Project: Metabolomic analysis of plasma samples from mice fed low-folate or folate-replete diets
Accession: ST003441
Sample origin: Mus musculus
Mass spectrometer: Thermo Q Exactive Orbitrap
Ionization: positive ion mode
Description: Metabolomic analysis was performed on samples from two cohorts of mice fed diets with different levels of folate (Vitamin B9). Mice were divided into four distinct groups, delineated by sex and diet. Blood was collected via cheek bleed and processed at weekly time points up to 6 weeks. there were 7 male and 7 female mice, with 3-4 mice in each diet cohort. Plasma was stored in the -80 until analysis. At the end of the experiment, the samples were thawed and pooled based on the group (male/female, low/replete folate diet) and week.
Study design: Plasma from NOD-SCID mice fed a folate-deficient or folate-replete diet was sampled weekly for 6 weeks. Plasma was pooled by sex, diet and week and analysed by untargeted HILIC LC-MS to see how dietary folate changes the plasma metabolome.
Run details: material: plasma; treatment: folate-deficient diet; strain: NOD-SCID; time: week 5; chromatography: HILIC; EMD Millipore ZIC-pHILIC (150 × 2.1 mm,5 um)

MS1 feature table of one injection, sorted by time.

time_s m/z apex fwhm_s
544 782.671 5.5e5 7
544 213.094 4.1e5 123
544 868.344 3.7e5 8
545 783.505 6.3e5 17
545 826.269 6.0e5 34
545 785.587 4.5e5 38
545 618.181 3.2e5 9
546 681.949 5.8e5 26
546 892.858 5.6e5 12
546 212.106 5.1e5 105
547 782.111 7.3e5 7
547 744.871 6.8e5 12
547 383.115 6.3e5 9
547 495.075 6.1e5 13
547 683.359 6.0e5 10
547 706.800 5.9e5 9
547 323.000 5.3e5 10
547 715.663 4.9e5 20
547 219.026 4.7e5 10
547 807.572 4.5e5 13
547 198.097 4.4e5 15
547 663.654 4.1e5 10
547 406.079 4.0e5 8
547 252.078 3.9e5 7
547 780.549 3.8e5 17
548 301.074 6.0e5 17
548 783.569 5.9e5 28
548 212.085 5.3e5 81
548 214.099 4.9e5 60
548 714.181 4.1e5 10
548 180.087 3.6e5 12
550 743.790 6.8e5 20
550 385.149 6.7e5 9
550 868.399 6.0e5 10
550 236.073 5.5e5 16
550 602.189 5.2e5 12
550 143.019 4.0e5 9
550 762.589 3.8e5 25
551 873.629 6.8e5 16
551 714.327 5.5e5 8
